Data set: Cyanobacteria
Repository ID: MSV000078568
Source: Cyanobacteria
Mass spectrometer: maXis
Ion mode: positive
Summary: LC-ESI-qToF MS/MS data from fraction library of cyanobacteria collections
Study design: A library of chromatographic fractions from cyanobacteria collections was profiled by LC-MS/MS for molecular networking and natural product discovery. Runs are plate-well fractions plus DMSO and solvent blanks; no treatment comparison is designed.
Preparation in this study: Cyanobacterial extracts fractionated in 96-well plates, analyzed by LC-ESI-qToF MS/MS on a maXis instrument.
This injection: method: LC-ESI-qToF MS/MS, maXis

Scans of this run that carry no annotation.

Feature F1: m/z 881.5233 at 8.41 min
226.9499 91
289.8873 82
305.2116 74
305.9423 82
342.9233 82
362.9173 76
369.9732 91
468.8730 68
482.3411 72
525.0933 72
539.3173 70
557.8654 123
625.2851 83
691.7622 72
696.3856 70
696.4429 129
697.4166 53
697.4693 82
723.3824 102
768.3733 66
788.1672 87
802.2093 72
802.4404 72
809.5063 45
839.8688 68
877.4957 70
881.5243 999

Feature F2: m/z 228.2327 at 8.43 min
112.1103 41
125.1332 40
132.9666 37
144.0985 47
145.9296 39
149.0683 28
158.9630 43
163.9352 34
182.9627 43
186.9602 41
189.0263 42
191.1722 40
193.1283 49
195.1426 57
203.1350 47
204.1342 43
210.2200 73
212.0319 50
212.1458 49
213.0562 40
218.8648 36
223.1461 38
228.2337 999

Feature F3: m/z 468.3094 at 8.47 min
135.1188 29
155.0305 22
167.9703 23
200.0290 25
205.1535 24
214.2448 27
226.0693 21
230.0570 21
239.2402 22
255.2106 22
264.9420 27
314.0898 24
326.9020 24
329.1874 21
330.1451 24
331.2236 76
353.2498 24
405.1816 23
406.3764 22
411.2052 26
427.2358 26
448.3743 34
464.5648 30
465.2729 26
465.4404 21
466.5318 642
466.8085 27
468.3081 999

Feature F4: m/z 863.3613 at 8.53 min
122.9188 40
155.0624 41
158.9635 73
164.9273 40
281.0979 50
301.0979 42
396.2131 43
453.1827 41
471.1837 67
482.1964 43
492.3184 48
539.2155 47
583.2257 41
639.8156 55
641.3268 46
653.2842 62
662.2556 46
768.3173 50
806.3174 47
806.7583 63
811.3238 52
817.4041 42
860.8596 44
861.0352 50
861.2980 46
861.3597 78
861.4090 59
863.3563 999

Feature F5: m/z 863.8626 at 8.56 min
97.0286 64
226.9568 64
252.1859 101
313.2644 64
337.1755 64
395.1679 104
420.2580 110
481.1930 76
530.3734 79
591.1641 64
665.8201 67
720.2855 73
768.3465 79
769.3011 73
789.9329 64
791.9255 79
806.7922 73
807.8516 74
814.3057 85
817.8422 70
821.2780 68
827.3437 94
849.8875 64
860.3511 67
860.8634 94
861.3516 97
861.9348 80
863.8596 999

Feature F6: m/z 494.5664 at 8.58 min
89.9879 35
123.0403 41
183.0408 39
191.1557 37
226.9513 32
242.2803 68
283.1751 34
287.0377 37
288.9210 33
315.0428 47
323.1773 43
327.9319 36
339.2806 35
362.9289 25
380.8632 33
383.8716 34
401.8073 32
419.6753 42
420.8953 37
423.2833 35
423.7502 44
454.2711 54
479.4431 34
480.3700 22
489.3779 35
492.2731 40
494.5637 999

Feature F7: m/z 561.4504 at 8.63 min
113.8703 84
220.9393 62
226.9512 76
235.0928 58
235.1279 69
247.1386 55
281.0633 63
288.9251 151
290.1682 62
306.2065 90
331.1578 58
334.1453 62
356.9012 80
410.2768 69
416.2324 73
424.8879 73
437.3235 104
472.3221 68
487.2397 62
493.8873 68
497.3478 58
527.3205 63
530.3779 58
542.3762 62
546.3511 82
559.2990 88
559.3821 447
561.4481 999

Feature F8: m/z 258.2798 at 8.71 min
98.0645 72
107.0807 53
121.1051 49
133.1110 56
151.1126 51
188.9768 52
189.1631 110
190.1689 72
193.1253 62
219.9140 53
256.2666 114
258.2815 999

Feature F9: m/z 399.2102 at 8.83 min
72.0421 32
163.1125 36
165.1574 26
190.0811 26
225.1154 28
226.9467 36
259.1585 29
288.9254 28
299.2359 30
333.1965 35
336.0837 28
337.1682 27
349.2246 30
350.9077 30
352.2662 28
356.2256 31
357.1391 34
360.2299 28
362.2159 38
366.1469 31
367.6528 36
380.3114 33
381.3135 38
397.3589 34
399.2098 999

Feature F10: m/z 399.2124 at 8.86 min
98.9734 89
107.0870 71
150.0918 81
169.9701 62
171.1397 69
175.9561 66
197.1429 78
222.1008 64
259.1587 74
263.0598 108
286.8725 67
299.2328 59
301.1673 67
339.2887 69
340.2821 69
344.7649 62
355.3288 69
373.2651 98
386.1444 59
396.4196 61
397.2998 74
397.3315 83
399.2105 999

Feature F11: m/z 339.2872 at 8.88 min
158.1137 57
226.2521 60
248.7218 63
323.2098 57
325.9781 67
337.2750 68
339.2878 999

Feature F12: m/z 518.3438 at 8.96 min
63.9737 34
188.1027 45
226.9504 38
237.2650 37
243.1566 48
243.9331 41
267.1268 41
270.3242 45
277.8598 33
298.1702 35
395.2317 62
401.9033 38
420.0100 33
423.0215 33
424.9141 40
425.8426 35
445.1674 48
475.2213 36
476.2588 37
498.4901 41
507.3607 99
507.8563 44
508.3429 48
515.3474 99
515.3876 383
515.8691 72
516.3925 161
518.3425 999

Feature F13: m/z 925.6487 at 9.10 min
137.0947 51
226.9529 44
227.9523 51
302.2147 48
477.0577 48
492.9726 56
501.9617 58
542.3952 62
572.3473 62
677.9739 70
696.2764 48
783.3299 48
789.9808 102
790.0463 50
820.5658 62
861.4505 58
901.9718 51
902.8925 48
921.6298 51
922.0066 999
922.6390 72
923.0106 462
924.0046 34

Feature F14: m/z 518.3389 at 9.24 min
158.9655 505
164.0824 590
187.0892 470
208.2149 566
270.3190 999
279.1914 566
304.1380 421
335.0922 445
387.0795 457
395.2315 493
425.8338 481
447.2395 433
447.9019 373
515.3505 385
515.3939 505
516.1287 505
516.3645 289
518.3381 770

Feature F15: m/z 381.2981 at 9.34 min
107.9663 23
109.1004 26
110.1048 27
124.1135 26
158.9599 21
217.0960 29
222.1841 33
226.9500 54
239.2342 24
243.9332 26
275.8166 26
299.1505 25
315.1844 49
321.1520 34
332.2170 27
338.3384 32
341.3149 23
346.2302 33
362.2506 29
363.1831 26
365.3217 24
376.2554 30
377.0704 26
379.2688 23
381.2973 999

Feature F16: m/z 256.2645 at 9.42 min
98.1080 28
127.0732 19
130.1246 15
147.9634 18
159.0985 16
187.9934 19
188.9825 15
189.1640 20
189.9993 15
191.9959 15
195.1221 18
195.1471 15
208.1806 15
214.9195 16
215.8922 21
221.1319 20
233.0507 13
234.8948 18
238.2521 43
240.2716 16
243.1347 16
248.0283 17
251.7755 19
254.0830 17
254.1814 24
256.2641 999

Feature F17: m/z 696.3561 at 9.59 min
97.1051 73
107.9641 76
113.0944 75
158.9634 148
185.8979 75
217.0810 80
226.9509 115
280.7599 90
393.8714 76
420.8832 85
424.8915 104
437.2280 83
466.8965 78
474.2510 80
488.2466 75
492.8933 73
494.4849 104
496.8200 73
571.4142 76
624.5035 73
630.4962 89
636.3318 308
637.3358 217
664.3245 622
665.3281 165
666.3111 104
693.4830 97
696.3530 999

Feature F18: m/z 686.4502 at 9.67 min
97.1052 92
158.9645 96
194.1364 103
205.1307 100
226.9519 133
236.0035 90
243.1503 78
246.1419 68
278.8957 107
332.8192 70
359.2867 72
362.9174 79
414.9550 76
416.8789 175
430.9202 146
436.2968 68
446.2723 78
494.5783 78
498.2678 76
505.7818 78
507.3676 72
551.4766 74
552.8703 78
622.8539 72
641.1160 74
683.9633 100
684.4808 122
686.4479 999

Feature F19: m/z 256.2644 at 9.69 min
122.9233 36
131.1232 37
139.9925 45
148.9650 37
152.1568 43
171.9740 41
188.1326 47
188.9812 70
195.1387 45
214.2606 36
221.9762 39
223.1372 33
238.2868 37
243.7838 36
256.2628 999

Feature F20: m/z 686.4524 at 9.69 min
177.1144 92
226.9457 73
226.9739 73
373.1998 66
409.1010 71
411.0880 86
418.8643 73
496.4651 73
683.3184 73
683.9689 66
684.3588 66
686.4489 999

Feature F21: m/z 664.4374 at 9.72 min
164.0700 57
226.9499 76
238.9142 45
253.8771 41
332.3005 49
362.9326 41
368.3293 38
385.2419 39
400.9105 43
410.2052 41
444.9954 38
471.4671 39
527.8109 45
592.6083 38
600.4297 41
602.3509 61
604.3522 38
613.3294 42
630.3464 52
630.3925 40
647.5681 44
653.4400 72
655.5135 39
661.9655 118
662.2315 53
662.3617 114
662.4548 171
664.4355 999

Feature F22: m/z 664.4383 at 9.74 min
76.9267 41
97.1033 41
158.9652 36
163.1128 64
226.9506 44
281.2642 45
288.9193 40
313.2968 36
320.6850 52
362.9256 45
385.3630 37
418.4127 43
452.5170 36
471.0985 37
479.3477 35
554.8615 39
581.0373 38
602.3703 60
630.3382 48
636.9105 36
639.8875 43
646.5858 36
661.4518 76
661.4892 48
661.9639 92
662.4545 117
662.5065 49
664.4372 999

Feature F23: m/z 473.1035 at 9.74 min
116.0534 122
172.1159 260
182.0272 57
184.8874 63
208.0659 57
226.9522 90
248.9730 55
268.0219 67
270.9791 67
286.0256 42
287.0481 47
288.0308 57
352.9508 59
373.1425 59
407.2196 57
450.1618 65
450.9518 80
460.3578 55
463.0735 53
463.2619 52
470.4003 53
471.0351 50
471.1058 999
471.2640 52
471.3328 128
473.1042 774

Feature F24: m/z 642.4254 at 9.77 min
158.9611 70
226.9528 63
243.9360 56
311.3127 65
311.9978 66
437.1616 70
440.1796 71
475.1166 79
499.9037 60
555.9489 54
563.3740 56
563.4780 63
631.4395 54
631.9413 59
639.5245 48
639.7557 71
639.9454 73
640.4383 96
640.5232 48
640.6190 49
642.4227 999

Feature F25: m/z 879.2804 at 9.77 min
116.0544 71
172.1145 284
173.1192 50
204.0346 53
226.9507 158
270.0276 60
273.1487 51
286.0311 50
287.0410 64
301.2087 58
391.2020 61
399.1624 67
467.9251 55
471.1054 999
472.1060 283
473.1013 611
473.3655 90
474.1071 196
475.0905 71
475.1245 55
476.1086 49
476.8752 49
566.8925 61
583.3992 62
608.8775 69
642.4316 55
737.4913 54
745.6971 71

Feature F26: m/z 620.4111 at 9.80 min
133.0858 80
169.1898 75
177.1116 84
209.1550 62
226.9556 163
236.1316 86
289.0370 74
307.2278 96
311.2985 58
352.3558 74
352.8940 63
376.7412 77
491.3033 74
494.4095 89
514.5019 60
522.5970 48
585.8771 87
592.0064 82
617.4596 125
617.9255 137
618.4052 159
618.4648 104
620.4090 999

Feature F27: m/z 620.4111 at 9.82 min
144.0794 43
181.1581 35
200.9533 30
233.1867 38
263.1190 88
276.1636 41
282.3096 35
289.1457 30
293.1087 33
376.1856 33
433.2340 34
463.2786 30
483.7935 38
522.6065 37
553.3570 35
563.7806 53
609.4116 35
617.4222 34
617.9206 45
618.3914 38
618.4421 102
620.4103 999

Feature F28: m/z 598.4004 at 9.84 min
135.0979 31
158.9640 34
161.1360 28
177.1077 28
226.9516 91
243.9454 48
265.1688 32
276.1603 34
328.7939 27
344.9202 29
362.9212 32
375.2096 28
430.9049 29
452.7664 31
472.2928 30
514.3943 31
550.7430 38
555.3862 25
556.3012 34
563.8374 34
588.4055 28
595.6059 49
595.9105 52
596.4214 33
596.6137 56
598.3955 999

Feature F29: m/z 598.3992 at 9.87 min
133.0904 56
205.8666 37
217.1807 40
226.9468 71
377.2167 35
461.7674 93
462.2722 40
574.4299 46
575.2554 44
578.4821 35
586.9764 40
587.4099 51
587.9073 36
595.4063 38
595.9229 59
596.3738 38
596.4134 66
598.3977 999

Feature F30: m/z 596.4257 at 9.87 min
94.0677 612
135.0076 504
135.1025 369
144.0817 477
184.8899 252
194.1668 414
226.9471 324
252.8946 396
273.0730 324
276.9346 414
285.1658 342
292.2607 432
308.8873 351
459.8553 333
461.8658 495
494.5606 306
576.5028 513
587.4111 477
587.9219 360
592.7527 387
593.3101 324
594.4720 216
596.4179 999
